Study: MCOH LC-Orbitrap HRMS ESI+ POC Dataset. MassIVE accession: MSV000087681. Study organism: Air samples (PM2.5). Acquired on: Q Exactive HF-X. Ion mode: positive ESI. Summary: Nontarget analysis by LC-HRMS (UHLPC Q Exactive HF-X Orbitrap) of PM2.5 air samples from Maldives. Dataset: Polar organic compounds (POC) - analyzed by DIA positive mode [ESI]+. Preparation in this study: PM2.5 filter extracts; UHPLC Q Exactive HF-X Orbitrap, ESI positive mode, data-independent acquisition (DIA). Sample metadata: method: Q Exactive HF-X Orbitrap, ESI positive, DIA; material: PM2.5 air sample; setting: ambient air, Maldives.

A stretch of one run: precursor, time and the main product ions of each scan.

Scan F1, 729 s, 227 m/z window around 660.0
55.0546	109
59.0607	47
83.0931	145
100.0792	63
100.1155	999
101.1178	64
110.0602	41
111.0442	125
128.0707	120
139.0867	74
140.0707	58
182.1541	490
183.1576	57
209.1650	207
210.1490	331
211.1525	49
226.1915	58

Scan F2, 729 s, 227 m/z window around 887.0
80.9554	288
81.0774	216
87.0502	436
89.0659	738
91.0596	350
95.0900	232
96.9253	434
97.0683	187
99.0476	213
100.1157	470
112.8959	699
114.8932	276
123.0807	187
128.9537	890
133.0862	229
144.9277	320
147.0032	189
164.9209	950
180.8948	291
209.1653	655
210.1493	999
679.5126	232

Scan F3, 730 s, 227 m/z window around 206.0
55.0546	229
59.0607	84
61.0107	452
62.9899	122
65.0388	107
73.0469	319
75.0285	498
79.0259	87
79.0591	92
83.0931	103
88.9570	87
91.0595	143
91.0627	222
93.0410	231
95.0536	116
98.9876	84
100.1156	999
151.0243	415
153.0036	185
169.0350	370
171.0141	212
196.9755	174

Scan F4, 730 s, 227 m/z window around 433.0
55.0546	999
59.0607	58
69.0337	461
82.0727	128
83.0567	110
83.0931	280
91.0595	70
98.9877	276
100.0792	103
100.1156	859
101.1179	64
110.0602	57
111.0442	152
155.0704	318
182.1542	188
210.1491	246
213.1782	57
227.1755	111
241.1073	115
242.1752	68
343.3069	99
369.2384	60

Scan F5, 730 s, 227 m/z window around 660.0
55.0546	116
59.0607	47
83.0931	147
100.0792	64
100.1155	999
101.1178	62
110.0601	42
111.0441	119
128.0707	120
139.0867	73
140.0707	66
182.1541	509
183.1575	58
209.1650	214
210.1490	340
211.1525	41
226.1916	63

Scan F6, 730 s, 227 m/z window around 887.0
73.0286	188
80.9554	288
81.0774	211
87.0502	403
89.0659	705
91.0597	280
95.0900	216
96.9253	452
97.0683	203
99.0476	216
100.1157	450
112.8959	693
114.8933	298
128.9538	778
133.0862	252
144.9278	265
147.0031	207
164.9209	999
180.8950	312
209.1652	605
210.1494	981
679.5134	229

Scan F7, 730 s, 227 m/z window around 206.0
55.0546	191
59.0607	86
61.0107	306
62.9899	79
65.0388	93
67.0545	73
73.0469	207
75.0285	302
79.0258	75
79.0591	75
83.0932	111
91.0595	141
91.0627	158
93.0410	166
95.0536	122
98.9877	340
100.1156	999
151.0243	250
153.0035	146
169.0349	206
171.0142	125
196.9757	117

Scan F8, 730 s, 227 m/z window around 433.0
55.0546	823
57.0702	46
67.0545	46
69.0337	419
82.0727	109
83.0568	85
83.0932	242
91.0595	56
98.9877	999
100.0792	89
100.1156	714
101.1179	52
111.0442	130
155.0704	278
174.9925	54
182.1542	158
210.1492	195
213.1783	48
227.1756	105
241.1072	107
242.1753	48
343.3071	88

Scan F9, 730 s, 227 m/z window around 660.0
55.0546	106
59.0607	50
83.0932	147
100.0793	60
100.1156	999
101.1179	62
111.0442	127
128.0708	117
139.0868	76
140.0708	58
182.1542	475
183.1577	57
209.1652	207
210.1492	312
211.1526	43
226.1917	63

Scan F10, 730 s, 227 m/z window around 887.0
73.0286	234
80.9554	300
81.0775	216
87.0502	415
89.0660	736
91.0597	322
95.0901	253
96.9253	500
97.0684	219
100.1157	497
112.8960	666
114.8934	238
123.0807	206
128.9538	962
133.0862	216
144.9278	337
147.0032	205
164.9210	999
180.8949	301
209.1654	546
210.1494	949
679.5124	214

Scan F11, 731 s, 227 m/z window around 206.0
55.0546	242
61.0107	220
65.0388	92
67.0545	82
73.0469	165
75.0285	229
79.0591	86
81.0773	80
83.0931	100
91.0595	165
91.0627	105
93.0410	124
95.0536	125
95.0900	69
98.9877	980
100.1156	999
115.0543	67
151.0243	189
153.0035	89
169.0349	178
171.0141	112
196.9754	99

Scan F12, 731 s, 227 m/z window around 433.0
55.0546	243
69.0336	133
83.0931	76
98.9876	999
100.1156	233
155.0704	83
174.9924	63
182.1542	42
210.1491	67
